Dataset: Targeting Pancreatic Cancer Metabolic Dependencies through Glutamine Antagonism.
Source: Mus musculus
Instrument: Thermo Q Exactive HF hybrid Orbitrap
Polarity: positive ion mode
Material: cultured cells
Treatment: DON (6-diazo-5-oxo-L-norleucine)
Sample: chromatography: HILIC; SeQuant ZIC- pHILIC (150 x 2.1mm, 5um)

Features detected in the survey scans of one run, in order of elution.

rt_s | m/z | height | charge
264 | 123.0398 | 1.7e5 | -
264 | 123.0369 | 1.3e5 | -
264 | 122.0192 | 1.2e5 | -
264 | 78.0925 | 1.1e5 | -
264 | 123.0736 | 9.6e4 | -
264 | 78.1022 | 9.5e4 | -
264 | 122.0560 | 7.2e4 | -
264 | 122.0279 | 6.6e4 | -
264 | 122.0417 | 6.2e4 | -
264 | 122.0046 | 5.0e4 | -
264 | 679.5072 | 4.5e4 | -
264 | 226.0029 | 4.3e4 | -
264 | 87.3259 | 3.4e4 | -
264 | 78.0695 | 3.3e4 | -
264 | 78.1336 | 3.0e4 | -
266 | 122.0329 | 2.4e5 | -
266 | 122.7324 | 2.4e5 | -
266 | 78.0984 | 2.3e5 | -
266 | 164.0816 | 2.2e5 | -
266 | 122.6394 | 2.0e5 | 3
266 | 123.4732 | 2.0e5 | -
266 | 123.3794 | 1.9e5 | -
266 | 123.3780 | 1.3e5 | -
266 | 122.7338 | 1.2e5 | -
266 | 78.0645 | 9.9e4 | -
266 | 105.0449 | 8.0e4 | -
266 | 121.9663 | 7.9e4 | -
266 | 78.1046 | 4.6e4 | -
266 | 147.0549 | 3.8e4 | -
267 | 488.0509 | 1.9e5 | -
267 | 822.6546 | 9.9e4 | 1
267 | 78.1101 | 8.8e4 | -
267 | 121.9919 | 8.6e4 | -
267 | 122.0297 | 8.3e4 | -
267 | 121.9682 | 7.4e4 | -
267 | 121.9851 | 6.7e4 | -
267 | 78.0970 | 6.6e4 | -
267 | 122.0204 | 6.2e4 | -
267 | 122.0261 | 6.2e4 | -
267 | 121.9944 | 5.4e4 | -
267 | 782.6027 | 5.2e4 | -
267 | 123.2805 | 4.2e4 | -
267 | 784.6163 | 4.1e4 | -
267 | 125.0709 | 4.1e4 | -
269 | 78.0996 | 2.4e5 | -
269 | 270.3148 | 1.6e5 | -
269 | 123.0070 | 1.1e5 | -
269 | 78.0943 | 7.6e4 | -
269 | 78.1037 | 5.4e4 | -
269 | 488.2343 | 5.1e4 | -
269 | 93.8161 | 4.7e4 | -
269 | 216.9123 | 4.5e4 | -
269 | 78.0803 | 4.5e4 | -
269 | 78.0799 | 4.3e4 | -
269 | 78.0609 | 3.6e4 | -
270 | 121.9899 | 2.4e5 | -
270 | 123.0311 | 2.3e5 | -
270 | 78.0764 | 2.2e5 | -
270 | 122.7591 | 2.1e5 | -
270 | 123.3527 | 1.8e5 | -
270 | 722.5945 | 1.0e5 | -
270 | 843.6635 | 8.7e4 | -
270 | 124.0331 | 5.8e4 | -
270 | 298.3461 | 5.0e4 | -
270 | 78.0532 | 4.9e4 | -
270 | 749.5861 | 4.3e4 | -
270 | 531.4061 | 4.2e4 | -
270 | 820.6167 | 4.1e4 | -
270 | 93.8149 | 3.8e4 | -
270 | 78.0424 | 3.6e4 | -
271 | 78.0759 | 2.2e5 | -
271 | 78.1103 | 1.0e5 | -
271 | 649.6302 | 8.3e4 | 1
271 | 174.0547 | 6.8e4 | -
273 | 123.4741 | 9.9e4 | -
273 | 97.0399 | 9.5e4 | -
273 | 122.9588 | 8.2e4 | -
273 | 122.0575 | 7.5e4 | -
273 | 78.0916 | 6.3e4 | -
273 | 603.5323 | 3.7e4 | -
274 | 122.0359 | 1.8e5 | -
274 | 488.0596 | 1.5e5 | -
274 | 78.0774 | 1.5e5 | -
274 | 78.1002 | 1.1e5 | -
274 | 78.1117 | 7.3e4 | -
274 | 822.6330 | 3.1e4 | -
274 | 192.0686 | 2.9e4 | -
275 | 121.9904 | 1.9e5 | -
275 | 78.0881 | 1.6e5 | -
275 | 761.6217 | 9.3e4 | -
275 | 121.9688 | 5.8e4 | -
275 | 78.1054 | 5.8e4 | -
275 | 757.5546 | 5.7e4 | -
275 | 524.3693 | 5.5e4 | -
275 | 213.0937 | 5.4e4 | -
275 | 256.2629 | 4.4e4 | -
275 | 282.1189 | 4.3e4 | -
275 | 647.6152 | 3.8e4 | -
275 | 383.3297 | 3.5e4 | -
276 | 78.0769 | 1.7e5 | -
276 | 78.0887 | 1.6e5 | -
276 | 705.5892 | 1.0e5 | -
276 | 122.0174 | 8.4e4 | -
276 | 487.8818 | 3.5e4 | -
276 | 674.6269 | 3.3e4 | -
278 | 673.6147 | 3.3e4 | -
278 | 244.1326 | 3.3e4 | -
278 | 707.5754 | 3.2e4 | -
278 | 700.5250 | 3.1e4 | -
279 | 120.0656 | 7.0e4 | -
279 | 332.3304 | 3.5e4 | -
280 | 212.0402 | 5.0e4 | -
280 | 223.1074 | 3.9e4 | -
281 | 130.0320 | 6.6e4 | -
281 | 750.6256 | 5.1e4 | -
281 | 817.7048 | 3.0e4 | -
281 | 399.3461 | 2.9e4 | -
283 | 122.0132 | 1.4e5 | -
283 | 213.0939 | 1.2e5 | -
283 | 177.0408 | 9.5e4 | -
283 | 212.1504 | 9.0e4 | -
283 | 170.0922 | 8.4e4 | -
283 | 647.5985 | 3.8e4 | -
283 | 257.1643 | 3.3e4 | -
284 | 122.0331 | 6.4e4 | -
284 | 126.0662 | 5.1e4 | -
284 | 69.0454 | 4.4e4 | -
284 | 249.1845 | 3.7e4 | -
284 | 829.6848 | 3.1e4 | -
286 | 488.0453 | 6.1e4 | -
287 | 133.0357 | 3.3e4 | -
287 | 179.0411 | 3.2e4 | -
287 | 639.5906 | 3.1e4 | -
287 | 140.0105 | 2.9e4 | -
287 | 211.3649 | 2.9e4 | -
288 | 148.0424 | 1.5e5 | -
288 | 178.0331 | 5.3e4 | -
288 | 803.6327 | 3.1e4 | -
288 | 211.1532 | 3.1e4 | -
290 | 121.9905 | 9.5e4 | -
290 | 206.0244 | 7.2e4 | -
290 | 289.6398 | 2.9e4 | -
291 | 78.0768 | 9.3e4 | -
291 | 246.1693 | 5.7e4 | -
293 | 816.6426 | 1.4e5 | -
293 | 122.0355 | 9.6e4 | -
294 | 121.9915 | 9.5e4 | -
294 | 170.1173 | 6.8e4 | -
294 | 143.1541 | 4.7e4 | -
295 | 213.0944 | 1.5e5 | -
295 | 749.6220 | 1.1e5 | -
295 | 84.0449 | 9.2e4 | -
295 | 86.0453 | 6.6e4 | -
295 | 148.0966 | 4.6e4 | -
295 | 112.0216 | 4.2e4 | -
295 | 256.2993 | 4.2e4 | -
295 | 315.2999 | 3.9e4 | -
295 | 78.1107 | 3.8e4 | -
295 | 822.6328 | 3.6e4 | -
296 | 130.0862 | 1.0e5 | -
296 | 152.0496 | 9.3e4 | -
296 | 122.0371 | 8.8e4 | -
296 | 216.0619 | 3.2e4 | -
296 | 271.3182 | 3.1e4 | -
296 | 210.0873 | 3.1e4 | -
296 | 694.5631 | 3.0e4 | -
296 | 239.1485 | 3.0e4 | -
296 | 352.3201 | 2.9e4 | -
298 | 235.9125 | 2.4e5 | -
298 | 122.0126 | 1.4e5 | -
298 | 242.2221 | 1.2e5 | -
298 | 799.6658 | 4.2e4 | -
298 | 115.0254 | 3.3e4 | -
298 | 180.1016 | 2.9e4 | -
299 | 78.0768 | 9.2e4 | -
300 | 243.1488 | 3.6e4 | -
302 | 78.0991 | 9.4e4 | -
302 | 78.0764 | 7.8e4 | -
302 | 203.1387 | 5.3e4 | -
302 | 331.0013 | 3.6e4 | -
303 | 313.1748 | 7.6e4 | -
303 | 212.0401 | 7.5e4 | -
305 | 212.0382 | 9.9e4 | -
305 | 122.0190 | 3.5e4 | -
306 | 213.0943 | 1.7e5 | -
306 | 357.3465 | 3.7e4 | -
306 | 78.1111 | 3.1e4 | -
307 | 78.0885 | 8.1e4 | -
307 | 146.0268 | 7.3e4 | -
307 | 233.1491 | 3.4e4 | -
307 | 187.1074 | 2.9e4 | -
309 | 122.0171 | 8.0e4 | -
309 | 121.9959 | 5.5e4 | -
309 | 78.0793 | 4.9e4 | -
309 | 122.0395 | 3.4e4 | -
309 | 106.0865 | 3.4e4 | -
309 | 134.0810 | 2.9e4 | -
310 | 78.0776 | 8.5e4 | -
310 | 748.5793 | 5.4e4 | -
310 | 202.1797 | 4.5e4 | -
310 | 124.0757 | 3.5e4 | -
310 | 122.0582 | 3.0e4 | -
312 | 122.0138 | 1.2e5 | -
312 | 122.0365 | 9.3e4 | -
313 | 134.0599 | 9.6e4 | -
314 | 150.0340 | 3.1e4 | -
316 | 139.0500 | 1.4e5 | -
316 | 78.0891 | 7.8e4 | -
316 | 214.2522 | 6.5e4 | -
316 | 227.1748 | 4.0e4 | -
317 | 124.0586 | 1.2e5 | -
317 | 78.0777 | 8.7e4 | -
317 | 78.0665 | 3.5e4 | -
317 | 347.2418 | 3.2e4 | -
318 | 749.6228 | 1.5e5 | -
318 | 844.6738 | 3.0e4 | -
321 | 787.6653 | 1.8e5 | -
321 | 275.0810 | 1.3e5 | -
321 | 88.0761 | 8.6e4 | -
321 | 78.0891 | 6.3e4 | -
321 | 137.0456 | 6.1e4 | -
321 | 823.6368 | 3.0e4 | -
322 | 122.0157 | 8.4e4 | -
322 | 284.3303 | 6.6e4 | -
322 | 488.0651 | 6.2e4 | -
322 | 122.0598 | 4.0e4 | -
324 | 212.1506 | 9.9e4 | -
324 | 816.7008 | 9.4e4 | -
324 | 140.1432 | 8.0e4 | -
324 | 272.0774 | 7.0e4 | -
324 | 273.0698 | 2.9e4 | -
325 | 229.1543 | 2.4e5 | 1
325 | 94.0655 | 3.1e4 | -
326 | 183.1014 | 1.2e5 | -
326 | 124.0393 | 1.2e5 | -
326 | 78.1002 | 8.2e4 | -
326 | 116.0707 | 8.1e4 | -
326 | 336.1796 | 3.3e4 | -
326 | 789.6736 | 3.0e4 | -
328 | 152.0816 | 4.8e4 | -
328 | 242.2837 | 3.3e4 | -
329 | 232.1540 | 1.4e5 | 1
329 | 78.0767 | 6.1e4 | -
329 | 154.0608 | 3.1e4 | -
329 | 78.1109 | 3.0e4 | -
332 | 228.1226 | 3.8e4 | -
332 | 151.0963 | 3.2e4 | -
333 | 78.0889 | 8.8e4 | -
333 | 156.1018 | 3.5e4 | -
334 | 121.9915 | 1.0e5 | -
334 | 971.6703 | 3.0e4 | -
335 | 113.0347 | 1.4e5 | -
335 | 122.0358 | 8.2e4 | -
335 | 109.1014 | 3.5e4 | -
335 | 237.0866 | 3.4e4 | -
337 | 788.6678 | 9.2e4 | -
337 | 78.0891 | 7.7e4 | -
337 | 817.7050 | 3.3e4 | -
337 | 209.1019 | 3.2e4 | -
338 | 212.2064 | 3.8e4 | -
340 | 122.0146 | 1.0e5 | -
340 | 168.0764 | 3.1e4 | -
341 | 269.1601 | 3.1e4 | -
341 | 759.6353 | 3.0e4 | -
342 | 122.0137 | 1.4e5 | -
342 | 122.0362 | 8.2e4 | -
342 | 282.1904 | 8.0e4 | -
342 | 189.1232 | 7.5e4 | -
342 | 302.9166 | 6.9e4 | -
342 | 532.4376 | 6.0e4 | -
342 | 114.0663 | 3.8e4 | -
344 | 78.0999 | 1.0e5 | -
344 | 122.0122 | 9.2e4 | -
344 | 488.0556 | 7.0e4 | -
344 | 78.0657 | 3.2e4 | -
345 | 213.0948 | 2.1e5 | -
345 | 78.0774 | 1.0e5 | -
345 | 176.0948 | 4.8e4 | -
345 | 78.1111 | 4.2e4 | -
345 | 121.9686 | 3.0e4 | -
346 | 815.6965 | 1.7e5 | -
346 | 122.0141 | 1.3e5 | -
346 | 268.0256 | 6.3e4 | -
346 | 829.6850 | 3.2e4 | -
348 | 88.0761 | 9.9e4 | -
349 | 122.0362 | 9.0e4 | -
349 | 78.1001 | 8.9e4 | -
350 | 78.0772 | 9.2e4 | -
350 | 78.0887 | 7.3e4 | -
350 | 294.0996 | 4.7e4 | -
350 | 121.9699 | 3.0e4 | -
351 | 121.9923 | 9.3e4 | -
351 | 372.0767 | 7.8e4 | -
351 | 78.0776 | 7.7e4 | -
351 | 78.1007 | 6.0e4 | -
353 | 122.0372 | 9.4e4 | -
353 | 78.1007 | 8.0e4 | -
353 | 488.0629 | 7.0e4 | -
353 | 78.0666 | 3.5e4 | -
353 | 481.1861 | 3.0e4 | -
354 | 122.0152 | 1.2e5 | -
354 | 212.1510 | 1.2e5 | -
354 | 78.0783 | 9.6e4 | -
354 | 268.1829 | 7.5e4 | -
354 | 268.2627 | 2.9e4 | -
355 | 78.0897 | 8.1e4 | -
355 | 370.3538 | 5.2e4 | -
355 | 219.1335 | 4.7e4 | -
355 | 132.1018 | 3.5e4 | -
355 | 122.0591 | 3.3e4 | -
355 | 366.2096 | 3.3e4 | -
355 | 848.6716 | 2.9e4 | -
357 | 121.9935 | 1.1e5 | -
357 | 78.0786 | 1.0e5 | -
357 | 122.0386 | 8.2e4 | -
357 | 78.0902 | 8.2e4 | -
357 | 761.6225 | 5.7e4 | -
357 | 303.9243 | 4.7e4 | -
357 | 734.6022 | 4.3e4 | 1
357 | 759.6082 | 3.8e4 | -
357 | 515.4114 | 3.5e4 | -
357 | 78.0673 | 3.5e4 | -
358 | 122.0163 | 1.4e5 | -
358 | 122.0269 | 4.0e4 | -
358 | 78.1129 | 3.5e4 | -
358 | 170.0962 | 3.2e4 | -
361 | 78.1013 | 9.1e4 | -
361 | 176.0374 | 4.4e4 | -
361 | 122.0610 | 3.3e4 | -
361 | 135.0303 | 3.3e4 | -
362 | 122.0154 | 1.4e5 | -
362 | 278.2473 | 3.6e4 | -
363 | 171.1379 | 5.4e4 | -
363 | 78.1131 | 4.0e4 | -
363 | 243.2063 | 3.7e4 | -
363 | 399.3458 | 3.0e4 | -
363 | 870.6925 | 2.9e4 | -
363 | 225.1959 | 2.9e4 | -
365 | 78.1020 | 9.2e4 | -
366 | 150.1123 | 1.9e5 | -
366 | 78.0904 | 9.6e4 | -
366 | 78.0791 | 9.2e4 | -
366 | 78.1015 | 8.7e4 | -
366 | 260.1600 | 4.4e4 | -
366 | 183.0762 | 3.5e4 | -
367 | 212.2067 | 4.1e4 | -
369 | 184.0967 | 4.8e4 | -
369 | 115.1230 | 3.8e4 | -
370 | 122.0169 | 1.2e5 | -
370 | 212.0397 | 1.1e5 | -
370 | 202.1071 | 1.0e5 | -
370 | 78.0909 | 7.3e4 | -
371 | 78.1026 | 9.9e4 | -
371 | 78.0798 | 9.8e4 | -
371 | 239.1747 | 4.3e4 | -
373 | 119.0352 | 5.8e4 | -
373 | 136.0908 | 5.1e4 | -
374 | 137.0586 | 2.1e5 | -
374 | 310.1752 | 1.2e5 | -
374 | 121.9981 | 7.8e4 | -
374 | 122.0422 | 7.1e4 | -
374 | 78.0818 | 5.8e4 | -
374 | 305.9224 | 3.0e4 | -
375 | 78.1036 | 9.0e4 | -
375 | 121.9969 | 8.7e4 | -
375 | 347.1483 | 7.7e4 | -
375 | 242.0992 | 6.7e4 | -
375 | 488.0853 | 5.3e4 | -
375 | 78.1149 | 3.3e4 | -
377 | 362.9825 | 3.4e4 | -
377 | 160.0967 | 3.3e4 | -
378 | 221.1209 | 2.5e5 | 1
378 | 122.0176 | 1.2e5 | -
378 | 121.9960 | 7.8e4 | -
379 | 212.1515 | 1.1e5 | -
379 | 122.0397 | 8.3e4 | -
379 | 78.0912 | 8.2e4 | -
379 | 212.8282 | 4.3e4 | -
379 | 152.0564 | 4.1e4 | -
379 | 219.1337 | 3.6e4 | -
381 | 128.0706 | 6.5e4 | -
381 | 78.0684 | 3.3e4 | -
382 | 215.1386 | 1.6e5 | 1
382 | 178.0530 | 5.5e4 | -
382 | 211.9827 | 4.0e4 | -
382 | 182.0559 | 3.9e4 | -
382 | 276.1259 | 3.3e4 | -
382 | 109.1013 | 3.2e4 | -
383 | 88.0761 | 8.9e4 | -
385 | 121.9942 | 7.6e4 | -
386 | 182.0601 | 4.4e4 | -
386 | 259.9816 | 4.2e4 | -
386 | 230.2475 | 3.7e4 | -
387 | 74.0607 | 7.5e4 | -
387 | 214.1010 | 5.9e4 | -
387 | 161.0959 | 3.0e4 | -
389 | 166.0723 | 1.7e5 | -
389 | 122.0173 | 9.8e4 | -
389 | 122.0395 | 8.7e4 | -
389 | 78.0792 | 7.2e4 | -
